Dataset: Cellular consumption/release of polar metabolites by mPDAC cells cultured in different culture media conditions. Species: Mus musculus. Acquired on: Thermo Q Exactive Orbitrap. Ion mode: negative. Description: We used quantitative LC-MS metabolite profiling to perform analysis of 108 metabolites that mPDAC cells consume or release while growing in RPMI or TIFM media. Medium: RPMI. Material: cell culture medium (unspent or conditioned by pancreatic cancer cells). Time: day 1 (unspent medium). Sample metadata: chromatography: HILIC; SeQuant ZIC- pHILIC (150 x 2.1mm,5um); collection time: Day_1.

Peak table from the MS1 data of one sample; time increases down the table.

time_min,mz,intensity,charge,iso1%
5.86,499.153,2.9e4,-,-
5.86,362.061,2.7e4,-,-
5.86,314.016,2.4e4,-,-
5.86,109.059,2.0e4,-,-
5.88,350.863,1.3e5,-,-
5.88,414.879,4.6e4,-,-
5.88,233.926,3.1e4,-,-
5.88,412.094,2.9e4,-,-
5.88,398.876,2.4e4,-,-
5.88,292.894,2.4e4,-,-
5.88,544.086,2.1e4,-,-
5.90,94.984,4.0e4,-,-
5.90,358.883,3.3e4,-,-
5.90,80.917,3.0e4,-,-
5.90,194.941,2.4e4,-,-
5.90,474.846,2.0e4,-,-
5.90,202.024,1.8e4,-,-
5.90,167.067,1.7e4,-,-
5.92,228.934,5.5e4,-,-
5.94,411.093,9.5e4,-,-
5.94,162.031,3.4e4,-,-
5.96,232.926,1.7e5,-,-
5.96,90.972,1.8e4,-,-
5.98,174.956,7.9e4,-,-
5.98,159.546,2.2e4,-,-
5.98,335.016,2.1e4,-,-
5.98,99.009,1.8e4,-,-
5.98,114.020,1.8e4,-,-
6.00,135.062,2.5e4,-,-
6.00,125.385,2.3e4,-,-
6.00,70.416,2.1e4,-,-
6.01,76.971,1.6e5,-,-
6.01,154.949,1.1e5,-,-
6.01,103.016,7.5e4,-,-
6.01,94.978,4.9e4,-,-
6.01,94.986,2.2e4,-,-
6.01,174.964,2.1e4,-,-
6.03,156.965,1.3e5,-,-
6.03,369.976,1.0e5,-,-
6.03,201.115,3.0e4,-,-
6.03,292.998,2.8e4,-,-
6.03,112.986,1.9e4,-,-
6.05,166.083,8.2e4,-,-
6.05,305.054,4.8e4,-,-
6.05,447.954,4.6e4,-,-
6.05,382.033,3.8e4,-,-
6.05,368.980,2.9e4,-,-
6.05,340.994,2.2e4,-,-
6.05,212.069,1.9e4,-,-
6.07,92.032,1.3e5,-,-
6.07,272.991,4.4e4,-,-
6.07,306.052,2.8e4,-,-
6.07,116.036,2.3e4,-,-
6.07,274.987,2.2e4,-,-
6.09,273.987,1.7e5,-,-
6.09,283.166,5.0e4,-,-
6.09,351.966,3.1e4,-,-
6.09,230.014,2.6e4,-,-
6.09,149.065,2.2e4,-,-
6.09,100.934,1.9e4,-,-
6.11,130.082,1.7e5,-,-
6.11,214.020,8.2e4,-,-
6.11,226.077,8.0e4,-,-
6.11,92.026,7.0e4,-,-
6.11,130.081,5.9e4,-,-
6.11,291.002,5.5e4,-,-
6.11,217.113,4.0e4,-,-
6.11,147.031,3.9e4,-,-
6.11,92.021,2.7e4,-,-
6.11,137.968,2.7e4,-,-
6.11,266.002,2.4e4,-,-
6.11,159.599,2.3e4,-,-
6.11,206.049,2.2e4,-,-
6.11,350.359,2.2e4,-,-
6.11,188.465,2.0e4,-,-
6.11,753.674,1.8e4,-,-
6.13,92.043,1.3e5,-,-
6.13,136.108,1.0e5,-,-
6.13,353.091,6.7e4,-,-
6.13,159.537,3.0e4,-,-
6.13,214.071,2.9e4,-,-
6.13,74.208,1.7e4,-,-
6.15,92.027,1.2e5,-,-
6.15,131.085,8.4e4,-,-
6.15,92.045,7.0e4,-,-
6.15,117.035,4.4e4,-,-
6.15,135.046,4.3e4,-,-
6.15,638.149,4.2e4,-,-
6.15,138.010,2.3e4,-,-
6.15,586.766,2.0e4,-,-
6.15,199.093,1.8e4,-,-
6.15,260.998,1.8e4,-,-
6.15,141.020,1.8e4,-,-
6.15,189.057,1.8e4,-,-
6.15,168.051,1.7e4,-,-
6.15,753.651,1.7e4,-,-
6.17,865.182,3.1e4,-,-
6.17,170.081,2.5e4,-,-
6.17,197.527,1.8e4,-,-
6.17,194.941,1.8e4,-,-
6.19,130.083,1.9e5,-,-
6.19,196.010,6.6e4,-,-
6.19,159.540,4.8e4,-,-
6.19,90.019,4.2e4,-,-
6.19,464.129,3.0e4,-,-
6.19,355.190,2.5e4,-,-
6.19,423.941,2.4e4,-,-
6.19,92.470,2.1e4,-,-
6.19,98.803,1.9e4,-,-
6.19,115.962,1.8e4,-,-
6.19,395.751,1.8e4,-,-
6.19,216.295,1.8e4,-,-
6.21,132.092,9.2e4,-,-
6.21,300.122,6.9e4,-,-
6.21,215.066,6.9e4,-,-
6.21,138.971,3.4e4,-,-
6.21,662.394,2.6e4,-,-
6.21,159.483,2.3e4,-,-
6.21,199.956,2.0e4,-,-
6.21,360.118,1.9e4,-,-
6.21,355.138,1.8e4,-,-
6.23,118.032,2.0e5,-,-
6.23,136.042,1.6e5,-,-
6.23,170.041,8.0e4,-,-
6.23,638.162,3.3e4,-,-
6.23,130.052,2.4e4,-,-
6.23,416.086,2.4e4,-,-
6.23,74.024,2.3e4,-,-
6.23,235.123,1.8e4,-,-
6.25,192.061,1.7e5,-,-
6.25,190.053,1.1e5,-,-
6.25,195.068,5.9e4,-,-
6.25,191.064,5.2e4,-,-
6.25,213.024,2.9e4,-,-
6.25,523.371,2.0e4,-,-
6.25,320.556,1.9e4,-,-
6.25,250.850,1.8e4,-,-
6.29,329.117,4.2e4,-,-
6.29,356.174,2.0e4,-,-
6.29,340.930,2.0e4,-,-
6.29,423.931,1.7e4,-,-
6.31,92.032,2.0e5,-,-
6.31,207.947,3.1e4,-,-
6.33,92.046,3.5e4,-,-
6.33,161.915,3.3e4,-,-
6.33,335.022,2.3e4,-,-
6.33,421.879,2.1e4,-,-
6.35,237.952,1.8e5,-,-
6.35,315.930,4.9e4,-,-
6.35,295.922,4.0e4,-,-
6.35,186.960,1.8e4,-,-
6.35,294.402,1.7e4,-,-
6.37,314.933,8.3e4,-,-
6.37,157.977,4.1e4,-,-
6.37,391.911,3.7e4,-,-
6.37,150.922,3.6e4,-,-
6.37,167.954,2.3e4,-,-
6.37,417.908,2.1e4,-,-
6.39,339.930,6.1e4,-,-
6.39,209.951,2.9e4,-,-
6.39,233.976,2.4e4,-,-
6.39,123.006,2.3e4,-,-
6.39,178.967,2.1e4,-,-
6.41,357.940,5.2e4,-,-
6.41,148.971,3.1e4,-,-
6.43,96.978,1.9e5,-,-
6.43,124.985,6.7e4,-,-
6.43,101.982,5.3e4,-,-
6.43,343.901,3.5e4,-,-
6.43,130.052,2.2e4,-,-
6.43,147.964,1.9e4,-,-
6.45,104.004,2.2e4,-,-
6.45,119.036,2.0e4,-,-
6.45,662.391,1.9e4,-,-
6.47,197.735,2.0e4,-,-
6.47,336.330,1.8e4,-,-
6.47,240.038,1.8e4,-,-
6.49,340.997,1.9e4,-,-
6.49,668.124,1.9e4,-,-
6.49,188.976,1.8e4,-,-
6.51,215.066,7.1e4,-,-
6.51,115.077,1.7e4,-,-
6.53,130.108,2.6e4,-,-
6.53,117.057,2.0e4,-,-
6.55,130.066,2.5e4,-,-
6.55,165.080,1.8e4,-,-
6.57,131.085,7.9e4,-,-
6.57,138.971,2.5e4,-,-
6.57,214.071,2.2e4,-,-
6.57,230.014,2.0e4,-,-
6.59,115.004,3.5e4,-,-
6.59,91.032,3.3e4,-,-
6.59,94.991,1.9e4,-,-
6.59,93.010,1.9e4,-,-
6.59,206.951,1.8e4,-,-
6.61,170.081,2.9e4,-,-
6.61,341.026,2.1e4,-,-
6.61,115.994,1.8e4,-,-
6.63,136.108,9.8e4,-,-
6.63,130.076,4.9e4,-,-
